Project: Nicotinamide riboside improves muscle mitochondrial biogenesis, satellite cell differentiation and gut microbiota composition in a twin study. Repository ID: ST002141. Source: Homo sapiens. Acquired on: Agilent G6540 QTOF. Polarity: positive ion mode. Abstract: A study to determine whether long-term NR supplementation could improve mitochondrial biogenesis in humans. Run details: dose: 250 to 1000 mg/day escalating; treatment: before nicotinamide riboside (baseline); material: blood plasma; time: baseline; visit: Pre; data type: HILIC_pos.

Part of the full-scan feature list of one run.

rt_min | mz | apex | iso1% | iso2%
5.98 | 469.393 | 4.7e2 | - | -
5.99 | 56.049 | 1.9e3 | - | -
5.99 | 394.166 | 8.5e2 | - | -
5.99 | 572.233 | 3.9e2 | - | -
6.00 | 164.029 | 1.6e3 | - | -
6.00 | 171.076 | 9.4e2 | - | -
6.00 | 189.087 | 7.8e2 | - | -
6.00 | 208.134 | 5.9e2 | - | -
6.00 | 272.229 | 4.0e2 | - | -
6.00 | 139.050 | 3.9e2 | - | -
6.01 | 189.123 | 1.6e3 | - | -
6.01 | 284.295 | 1.3e3 | - | -
6.01 | 452.395 | 1.3e3 | - | -
6.01 | 174.123 | 4.6e2 | - | -
6.01 | 425.366 | 4.3e2 | - | -
6.02 | 197.090 | 1.6e3 | - | -
6.02 | 227.176 | 9.0e2 | - | -
6.02 | 242.221 | 4.6e2 | - | -
6.02 | 216.970 | 4.3e2 | - | -
6.02 | 141.065 | 4.2e2 | - | -
6.02 | 213.197 | 4.2e2 | - | -
6.02 | 90.935 | 4.0e2 | - | -
6.02 | 112.076 | 3.9e2 | - | -
6.03 | 132.102 | 1.5e3 | - | -
6.03 | 203.112 | 1.4e3 | - | -
6.03 | 288.289 | 1.3e3 | 25 | -
6.03 | 428.381 | 6.0e2 | - | -
6.03 | 187.109 | 5.6e2 | - | -
6.03 | 171.149 | 4.8e2 | - | -
6.03 | 351.328 | 4.2e2 | - | -
6.04 | 295.129 | 5.6e2 | - | -
6.04 | 149.023 | 5.4e2 | - | -
6.05 | 312.327 | 6.5e2 | - | -
6.05 | 223.153 | 5.2e2 | - | -
6.06 | 130.159 | 2.2e3 | - | -
6.06 | 228.196 | 1.9e3 | - | -
6.06 | 184.072 | 1.5e3 | - | -
6.06 | 223.990 | 4.8e2 | - | -
6.06 | 358.094 | 4.5e2 | - | -
6.06 | 406.330 | 4.3e2 | - | -
6.06 | 391.343 | 4.3e2 | - | -
6.06 | 210.159 | 4.1e2 | - | -
6.07 | 227.173 | 9.1e2 | - | -
6.07 | 413.266 | 6.4e2 | - | -
6.07 | 428.338 | 5.0e2 | - | -
6.07 | 181.170 | 4.3e2 | - | -
6.08 | 395.353 | 4.7e2 | - | -
6.08 | 212.142 | 4.1e2 | - | -
6.08 | 628.497 | 3.9e2 | - | -
6.08 | 309.227 | 3.8e2 | - | -
6.09 | 322.285 | 4.1e2 | - | -
6.09 | 105.042 | 3.9e2 | - | -
6.10 | 339.038 | 6.0e2 | - | -
6.10 | 155.117 | 4.0e2 | - | -
6.10 | 615.486 | 4.0e2 | - | -
6.10 | 601.467 | 4.0e2 | - | -
6.11 | 188.092 | 5.7e2 | - | -
6.11 | 272.234 | 5.6e2 | - | -
6.11 | 311.314 | 5.4e2 | - | -
6.11 | 333.300 | 5.3e2 | - | -
6.12 | 368.152 | 5.8e2 | - | -
6.12 | 195.185 | 5.7e2 | - | -
6.13 | 198.159 | 9.8e2 | - | -
6.13 | 199.129 | 7.3e2 | - | -
6.13 | 224.178 | 5.8e2 | - | -
6.13 | 178.108 | 3.9e2 | - | -
6.14 | 243.287 | 7.8e2 | - | -
6.14 | 155.082 | 5.6e2 | - | -
6.14 | 142.097 | 5.6e2 | - | -
6.16 | 152.037 | 1.0e3 | - | -
6.16 | 384.346 | 9.2e2 | - | -
6.16 | 79.990 | 4.0e2 | - | -
6.17 | 316.322 | 6.3e2 | - | -
6.17 | 133.079 | 4.6e2 | - | -
6.17 | 644.495 | 4.2e2 | - | -
6.18 | 435.322 | 8.4e2 | - | -
6.18 | 664.457 | 6.7e2 | - | -
6.18 | 90.935 | 4.8e2 | - | -
6.18 | 138.057 | 4.2e2 | - | -
6.19 | 436.339 | 9.8e2 | 30 | -
6.19 | 167.012 | 9.0e2 | - | -
6.19 | 210.160 | 5.9e2 | - | -
6.20 | 203.064 | 6.0e2 | - | -
6.20 | 112.039 | 4.3e2 | - | -
6.21 | 256.174 | 4.4e2 | - | -
6.21 | 571.459 | 4.4e2 | - | -
6.21 | 279.159 | 3.9e2 | - | -
6.22 | 149.023 | 4.7e2 | - | -
6.22 | 325.201 | 4.1e2 | - | -
6.23 | 392.288 | 8.9e2 | - | -
6.23 | 212.145 | 8.7e2 | - | -
6.23 | 162.112 | 8.4e2 | - | -
6.23 | 312.361 | 4.0e2 | - | -
6.24 | 122.054 | 8.8e2 | - | -
6.24 | 229.198 | 5.4e2 | - | -
6.24 | 182.984 | 5.4e2 | - | -
6.24 | 708.505 | 5.2e2 | - | -
6.24 | 182.962 | 5.2e2 | - | -
6.24 | 157.133 | 4.7e2 | - | -
6.24 | 469.393 | 4.6e2 | - | -
6.24 | 174.122 | 4.5e2 | - | -
6.24 | 195.185 | 4.4e2 | - | -
6.25 | 308.294 | 7.0e2 | - | -
6.25 | 123.055 | 6.7e2 | - | -
6.25 | 289.292 | 5.1e2 | - | -
6.25 | 408.332 | 4.4e2 | - | -
6.26 | 162.076 | 9.0e2 | - | -
6.26 | 208.134 | 5.6e2 | - | -
6.27 | 223.988 | 5.4e2 | - | -
6.28 | 377.326 | 6.6e2 | - | -
6.28 | 90.935 | 4.7e2 | - | -
6.28 | 285.299 | 4.6e2 | - | -
6.28 | 111.092 | 4.3e2 | - | -
6.29 | 395.358 | 7.0e2 | - | -
6.29 | 416.145 | 6.3e2 | - | -
6.29 | 513.417 | 4.3e2 | - | -
6.30 | 184.145 | 2.0e3 | - | -
6.30 | 331.092 | 1.5e3 | - | -
6.30 | 346.058 | 1.5e3 | - | -
6.30 | 514.107 | 1.5e3 | - | -
6.30 | 337.109 | 9.9e2 | - | -
6.30 | 540.234 | 8.8e2 | - | -
6.30 | 643.271 | 7.8e2 | - | -
6.30 | 609.195 | 7.7e2 | - | -
6.30 | 230.119 | 5.5e2 | - | -
6.30 | 381.079 | 5.3e2 | - | -
6.30 | 196.146 | 4.1e2 | - | -
6.30 | 646.087 | 3.9e2 | - | -
6.31 | 478.037 | 2.2e3 | 22 | -
6.31 | 492.127 | 2.0e3 | - | -
6.31 | 159.150 | 1.9e3 | - | -
6.31 | 347.064 | 1.7e3 | 37 | 34
6.31 | 488.131 | 1.6e3 | - | -
6.31 | 152.032 | 1.5e3 | - | -
6.31 | 151.048 | 1.5e3 | - | -
6.31 | 369.045 | 1.4e3 | - | -
6.31 | 809.522 | 1.1e3 | 52 | -
6.31 | 264.119 | 1.0e3 | - | -
6.31 | 175.083 | 6.6e2 | - | -
6.31 | 371.046 | 5.4e2 | - | -
6.31 | 102.054 | 5.1e2 | - | -
6.31 | 171.075 | 5.1e2 | - | -
6.31 | 133.076 | 5.0e2 | - | -
6.31 | 537.094 | 3.8e2 | - | -
6.32 | 359.091 | 1.2e3 | - | -
6.32 | 499.144 | 6.8e2 | - | -
6.32 | 205.122 | 5.5e2 | - | -
6.32 | 658.514 | 5.1e2 | - | -
6.32 | 571.460 | 4.4e2 | - | -
6.33 | 227.175 | 7.4e2 | - | -
6.34 | 138.056 | 5.3e2 | - | -
6.35 | 162.114 | 8.5e2 | - | -
6.35 | 145.985 | 5.5e2 | - | -
6.35 | 239.150 | 5.3e2 | - | -
6.35 | 263.123 | 4.6e2 | - | -
6.35 | 708.503 | 4.2e2 | - | -
6.35 | 702.536 | 4.0e2 | - | -
6.37 | 104.070 | 1.4e3 | - | -
6.37 | 199.130 | 7.8e2 | - | -
6.37 | 308.297 | 5.3e2 | - | -
6.38 | 173.092 | 5.4e2 | - | -
6.39 | 557.444 | 5.3e2 | - | -
6.40 | 223.988 | 5.3e2 | - | -
6.40 | 56.049 | 4.2e2 | - | -
6.41 | 493.086 | 9.5e2 | - | -
6.41 | 380.338 | 9.1e2 | - | -
6.41 | 736.991 | 8.8e2 | 29 | -
6.41 | 390.980 | 7.1e2 | - | -
6.41 | 116.070 | 6.4e2 | - | -
6.41 | 664.457 | 5.6e2 | - | -
6.41 | 615.484 | 5.0e2 | - | -
6.42 | 478.064 | 1.7e3 | - | -
6.42 | 308.294 | 8.9e2 | - | -
6.42 | 222.114 | 7.9e2 | - | -
6.42 | 823.066 | 6.5e2 | - | -
6.42 | 116.034 | 5.5e2 | - | -
6.42 | 184.073 | 4.3e2 | - | -
6.43 | 1061.016 | 2.2e3 | - | -
6.43 | 824.071 | 2.0e3 | - | -
6.43 | 212.146 | 6.1e2 | - | -
6.43 | 378.325 | 5.6e2 | - | -
6.43 | 1057.015 | 4.1e2 | - | -
6.43 | 497.424 | 4.0e2 | - | -
6.43 | 152.118 | 3.9e2 | - | -
6.44 | 316.082 | 2.0e3 | - | -
6.44 | 690.024 | 1.6e3 | - | -
6.44 | 150.076 | 1.5e3 | - | -
6.44 | 1406.022 | 1.5e3 | 83 | 38
6.44 | 132.066 | 1.2e3 | - | -
6.44 | 1405.017 | 9.8e2 | - | -
6.44 | 1221.017 | 5.7e2 | 75 | -
6.44 | 235.092 | 5.4e2 | - | -
6.44 | 331.055 | 5.4e2 | - | -
6.44 | 1404.011 | 4.5e2 | - | -
6.44 | 675.673 | 4.4e2 | - | -
6.45 | 1059.007 | 1.4e3 | - | -
6.45 | 344.013 | 9.4e2 | - | -
6.45 | 1092.956 | 9.4e2 | 62 | -
6.45 | 114.055 | 9.0e2 | - | -
6.45 | 1035.029 | 8.9e2 | - | -
6.45 | 1434.962 | 7.6e2 | 138 | -
6.45 | 1090.950 | 6.4e2 | - | -
6.45 | 322.286 | 6.2e2 | - | -
6.45 | 1381.030 | 5.0e2 | - | -
6.45 | 788.954 | 4.9e2 | - | -
6.45 | 1049.018 | 4.9e2 | - | -
6.45 | 628.500 | 4.5e2 | - | -
6.45 | 162.075 | 4.3e2 | - | -
6.45 | 639.105 | 3.9e2 | - | -
6.45 | 1248.983 | 3.8e2 | - | -
6.46 | 1060.011 | 2.1e3 | - | -
6.46 | 1383.034 | 1.8e3 | 122 | 94
6.46 | 1436.957 | 1.6e3 | 115 | -
6.46 | 1062.020 | 1.1e3 | 39 | -
6.46 | 1382.036 | 1.1e3 | - | -
6.46 | 302.020 | 7.4e2 | - | -
6.46 | 303.027 | 7.2e2 | - | -
6.46 | 786.953 | 6.4e2 | - | -
6.46 | 1058.009 | 6.0e2 | - | -
6.46 | 876.015 | 5.4e2 | 104 | -
6.46 | 1064.997 | 5.3e2 | 73 | -
6.46 | 247.094 | 4.8e2 | - | -
6.46 | 689.015 | 4.3e2 | - | -
6.46 | 1420.996 | 4.2e2 | 100 | -
6.46 | 243.206 | 4.1e2 | - | -
6.46 | 789.994 | 4.0e2 | - | -
6.46 | 1221.522 | 3.9e2 | 112 | -
6.47 | 1036.030 | 2.0e3 | - | -
6.47 | 537.536 | 9.3e2 | 50 | -
6.47 | 1404.025 | 6.2e2 | - | -
6.47 | 693.523 | 4.9e2 | - | -
6.47 | 1063.995 | 3.9e2 | - | -
6.48 | 1091.950 | 9.3e2 | - | -
6.48 | 208.132 | 6.8e2 | - | -
6.48 | 1075.981 | 6.4e2 | 87 | -
6.48 | 125.071 | 5.0e2 | - | -
6.48 | 275.039 | 4.6e2 | - | -
6.48 | 702.529 | 4.4e2 | - | -
6.49 | 730.976 | 7.4e2 | - | -
6.49 | 146.080 | 5.1e2 | - | -
6.49 | 1089.952 | 4.8e2 | - | -
6.49 | 584.469 | 4.5e2 | - | -
6.49 | 195.183 | 4.4e2 | - | -
6.49 | 729.968 | 4.3e2 | - | -
6.49 | 257.222 | 4.1e2 | - | -
6.49 | 1232.517 | 4.0e2 | - | -
6.49 | 703.517 | 3.9e2 | - | -
6.49 | 1433.970 | 3.9e2 | - | -
6.50 | 232.014 | 1.1e3 | - | -
6.50 | 787.953 | 7.9e2 | - | -
6.50 | 394.167 | 7.7e2 | - | -
6.50 | 713.001 | 7.6e2 | - | -
6.50 | 516.101 | 6.6e2 | - | -
6.50 | 862.113 | 4.5e2 | - | -
6.51 | 487.947 | 1.2e3 | - | -
6.51 | 468.091 | 5.8e2 | - | -
6.51 | 1080.989 | 5.7e2 | - | -
6.51 | 497.421 | 5.2e2 | - | -
6.51 | 712.002 | 4.7e2 | - | -
6.52 | 716.010 | 1.1e3 | - | -
6.52 | 1081.989 | 9.4e2 | 78 | -
6.52 | 276.199 | 7.7e2 | - | -
6.52 | 229.198 | 5.5e2 | - | -
6.52 | 382.993 | 5.3e2 | - | -
6.52 | 384.981 | 4.2e2 | - | -
6.52 | 333.300 | 3.9e2 | - | -
6.53 | 644.493 | 4.4e2 | - | -
6.54 | 494.070 | 1.0e3 | - | -
6.54 | 102.055 | 6.5e2 | - | -
6.54 | 336.313 | 4.4e2 | - | -
6.55 | 544.094 | 1.9e3 | 25 | -
6.55 | 867.113 | 1.7e3 | - | -
6.55 | 868.117 | 1.6e3 | - | -
6.55 | 70.065 | 1.0e3 | - | -
6.55 | 116.071 | 1.0e3 | - | -
6.55 | 890.100 | 7.9e2 | 54 | -
6.55 | 866.107 | 7.0e2 | - | -
6.55 | 115.087 | 6.2e2 | - | -
6.55 | 1427.998 | 4.0e2 | - | -
6.56 | 264.120 | 1.0e3 | - | -
6.56 | 889.097 | 8.0e2 | - | -
6.56 | 565.567 | 6.7e2 | 40 | -
6.56 | 157.131 | 4.9e2 | - | -
6.56 | 133.097 | 4.8e2 | - | -
6.56 | 141.066 | 4.4e2 | - | -
6.57 | 219.098 | 1.1e3 | - | -
6.57 | 425.365 | 4.2e2 | - | -
6.57 | 131.162 | 4.0e2 | - | -
6.58 | 370.001 | 8.7e2 | - | -
6.58 | 142.097 | 6.5e2 | - | -
6.58 | 488.951 | 4.5e2 | - | -
6.58 | 185.128 | 4.4e2 | - | -
6.59 | 365.107 | 9.1e2 | - | -
6.59 | 157.061 | 7.6e2 | - | -
6.59 | 735.984 | 7.2e2 | - | -
6.59 | 538.538 | 4.4e2 | - | -
6.60 | 381.986 | 9.6e2 | - | -
6.60 | 145.076 | 5.7e2 | - | -
6.60 | 809.930 | 5.2e2 | - | -
6.60 | 103.051 | 4.4e2 | - | -
6.61 | 227.174 | 7.8e2 | - | -
6.61 | 428.337 | 6.6e2 | - | -
6.61 | 311.314 | 5.5e2 | - | -
6.61 | 513.419 | 4.4e2 | - | -
6.61 | 174.124 | 4.0e2 | - | -
6.62 | 364.342 | 8.3e2 | - | -
6.62 | 225.131 | 6.5e2 | - | -
6.62 | 1036.023 | 3.9e2 | - | -
6.64 | 199.131 | 9.9e2 | - | -
6.64 | 390.980 | 8.0e2 | - | -
6.64 | 243.288 | 7.3e2 | - | -
6.64 | 389.972 | 6.9e2 | - | -
6.64 | 198.157 | 4.3e2 | - | -
6.64 | 344.016 | 4.0e2 | - | -
6.66 | 367.992 | 1.9e3 | - | -
6.66 | 747.966 | 5.1e2 | 69 | 56
6.66 | 251.186 | 4.7e2 | - | -
6.66 | 750.962 | 4.0e2 | - | -
6.67 | 168.123 | 6.1e2 | - | -
6.67 | 317.055 | 6.0e2 | - | -
6.67 | 114.091 | 5.8e2 | - | -
6.67 | 152.119 | 4.6e2 | - | -
6.68 | 419.998 | 1.2e3 | - | -
6.68 | 747.960 | 4.3e2 | - | -
6.69 | 384.348 | 1.2e3 | - | -
6.69 | 358.367 | 5.5e2 | - | -
6.69 | 226.180 | 4.4e2 | - | -
6.69 | 381.341 | 4.2e2 | - | -
6.70 | 239.148 | 6.1e2 | - | -
6.70 | 223.989 | 6.0e2 | - | -
6.70 | 139.050 | 4.8e2 | - | -
6.71 | 746.962 | 7.8e2 | - | -
6.71 | 56.049 | 6.5e2 | - | -
6.71 | 725.982 | 5.3e2 | - | -
6.71 | 312.325 | 4.6e2 | - | -
6.71 | 723.975 | 3.9e2 | - | -
6.72 | 171.076 | 5.9e2 | - | -
6.72 | 726.984 | 5.7e2 | - | -
6.72 | 266.223 | 4.7e2 | - | -
6.72 | 628.502 | 3.8e2 | - | -
6.73 | 114.055 | 6.2e2 | - | -
6.74 | 563.092 | 1.3e3 | - | -
6.74 | 189.088 | 1.2e3 | - | -
6.74 | 585.072 | 6.6e2 | - | -
6.74 | 363.311 | 4.3e2 | - | -
6.74 | 740.995 | 4.3e2 | - | -
6.74 | 617.029 | 3.9e2 | - | -
6.75 | 421.998 | 6.6e2 | - | -
6.75 | 562.085 | 6.3e2 | - | -
6.75 | 595.047 | 5.0e2 | - | -
6.75 | 424.978 | 4.4e2 | - | -
6.75 | 133.078 | 4.0e2 | - | -
6.75 | 182.962 | 3.8e2 | - | -
6.76 | 724.982 | 7.6e2 | - | -
6.76 | 111.054 | 7.0e2 | - | -
6.76 | 300.200 | 5.2e2 | - | -
6.77 | 123.085 | 1.4e3 | - | -
6.77 | 394.165 | 8.4e2 | 43 | -
6.77 | 398.978 | 6.3e2 | - | -
6.77 | 203.141 | 5.3e2 | - | -
6.77 | 213.196 | 4.3e2 | - | -
6.77 | 285.299 | 4.2e2 | - | -
6.77 | 181.134 | 4.1e2 | - | -
6.77 | 428.381 | 4.0e2 | - | -
6.78 | 336.321 | 7.2e2 | - | -
6.78 | 212.144 | 6.7e2 | - | -
6.78 | 199.142 | 5.5e2 | - | -
6.78 | 157.170 | 4.7e2 | - | -
6.79 | 556.442 | 6.9e2 | - | -
6.79 | 420.999 | 6.7e2 | - | -
6.79 | 316.321 | 4.7e2 | - | -
6.80 | 168.123 | 7.3e2 | - | -
6.80 | 322.286 | 5.5e2 | - | -
6.80 | 272.233 | 5.3e2 | - | -
6.80 | 199.126 | 4.8e2 | - | -
6.81 | 226.159 | 7.3e2 | - | -
6.81 | 428.337 | 5.2e2 | - | -
6.81 | 157.133 | 5.2e2 | - | -
6.81 | 476.945 | 4.5e2 | - | -
6.81 | 196.145 | 4.3e2 | - | -
6.82 | 185.055 | 6.9e2 | - | -
6.82 | 205.083 | 6.6e2 | - | -
6.82 | 395.998 | 5.5e2 | - | -
6.82 | 311.314 | 4.1e2 | - | -
6.83 | 244.191 | 1.1e3 | - | -
6.83 | 483.409 | 7.8e2 | - | -
6.83 | 137.070 | 5.1e2 | - | -
6.83 | 378.971 | 4.7e2 | - | -
6.83 | 693.021 | 4.0e2 | - | -
6.84 | 537.535 | 8.4e2 | - | -
6.84 | 219.098 | 6.9e2 | - | -
6.84 | 195.185 | 5.0e2 | - | -
6.84 | 103.050 | 4.2e2 | - | -
6.85 | 358.093 | 5.8e2 | - | -
6.85 | 422.001 | 5.1e2 | - | -
6.85 | 747.960 | 3.8e2 | - | -
6.86 | 175.145 | 1.6e3 | - | -
6.86 | 222.112 | 9.9e2 | - | -
6.86 | 357.252 | 5.1e2 | - | -
6.86 | 428.384 | 4.9e2 | - | -
